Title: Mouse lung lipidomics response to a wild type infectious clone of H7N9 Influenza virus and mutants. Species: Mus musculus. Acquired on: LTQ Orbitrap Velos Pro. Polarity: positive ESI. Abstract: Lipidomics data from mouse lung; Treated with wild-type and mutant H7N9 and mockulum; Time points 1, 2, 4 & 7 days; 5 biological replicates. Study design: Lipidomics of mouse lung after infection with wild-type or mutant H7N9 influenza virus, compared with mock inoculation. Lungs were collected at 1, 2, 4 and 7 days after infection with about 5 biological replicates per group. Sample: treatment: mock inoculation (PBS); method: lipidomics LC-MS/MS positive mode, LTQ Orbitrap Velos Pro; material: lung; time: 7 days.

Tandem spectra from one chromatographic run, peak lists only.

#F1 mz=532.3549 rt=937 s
mz = 319.1099, 375.1725, 431.2350, 487.2975, 532.3525
I = 3.9, 100.0, 78.6, 27.8, 4.4

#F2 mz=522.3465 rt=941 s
mz = 183.9680, 185.0119, 186.0757, 502.3356, 503.3307, 504.3518, 505.1988
I = 18.0, 6.5, 3.8, 2.8, 23.3, 100.0, 3.1

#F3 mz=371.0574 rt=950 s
mz = 128.9703, 146.9796, 194.9653, 241.1757, 259.1144, 295.0245, 311.0843, 329.0170, 353.1156, 355.0530
I = 18.3, 17.2, 23.5, 14.5, 73.8, 9.7, 11.1, 100.0, 28.8, 70.5

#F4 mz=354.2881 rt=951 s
mz = 103.0641, 175.0293, 267.0361, 309.0425, 336.4125, 337.2214
I = 100.0, 59.0, 5.3, 8.9, 14.7, 32.6

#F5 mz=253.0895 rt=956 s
mz = 137.0380, 161.1200, 193.0815, 195.0540, 196.9005, 207.1500, 210.9911, 217.1900, 225.2255, 235.1563
I = 11.0, 6.0, 18.5, 49.2, 17.9, 19.5, 83.4, 15.7, 7.8, 100.0

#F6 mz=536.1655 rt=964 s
mz = 149.0451, 167.0556, 221.0845, 223.0635, 281.0515, 299.0622, 341.0182, 344.9769, 359.0289, 415.0371
I = 58.2, 13.5, 12.5, 10.9, 70.5, 100.0, 10.4, 24.0, 14.7, 39.1

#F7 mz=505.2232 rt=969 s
mz = 281.1563, 442.2667, 445.2983, 459.3949, 460.3120, 461.3121, 469.3786, 486.7195, 487.4178, 488.3088
I = 3.8, 5.0, 3.8, 6.6, 12.0, 6.6, 3.6, 5.1, 39.3, 100.0

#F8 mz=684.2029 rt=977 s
mz = 149.0450, 221.0840, 225.0428, 239.0949, 281.0511, 285.0096, 299.0620, 341.0181, 355.0703, 359.0286
I = 43.1, 34.1, 44.1, 16.8, 15.6, 37.0, 20.8, 58.3, 35.0, 100.0

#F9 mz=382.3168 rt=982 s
mz = 103.0379, 175.0428, 212.1843, 222.2144, 322.2878, 336.3574, 337.1735, 340.0737, 364.2360, 365.1345
I = 100.0, 50.4, 2.7, 2.8, 2.3, 3.1, 20.8, 2.1, 15.1, 11.3

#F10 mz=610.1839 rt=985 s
mz = 149.0449, 221.0844, 239.0948, 281.0515, 285.0099, 299.0620, 355.0702, 400.9849, 415.0365, 418.9956
I = 18.3, 31.6, 15.4, 17.5, 41.9, 22.8, 100.0, 13.5, 10.2, 9.7

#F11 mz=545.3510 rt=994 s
mz = 104.1071, 105.1106, 184.0733, 185.0766, 370.1856, 443.0771, 444.0816, 500.1443, 527.3354, 545.3447
I = 48.8, 9.2, 100.0, 22.3, 6.2, 14.9, 30.2, 31.8, 8.8, 11.1

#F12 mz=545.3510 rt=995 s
mz = 184.1373, 359.2910, 441.2428, 482.4074, 485.3482, 499.3569, 500.2093, 501.1382, 527.4368, 528.4753
I = 10.7, 5.1, 6.0, 4.8, 7.0, 8.4, 100.0, 15.4, 49.9, 11.0
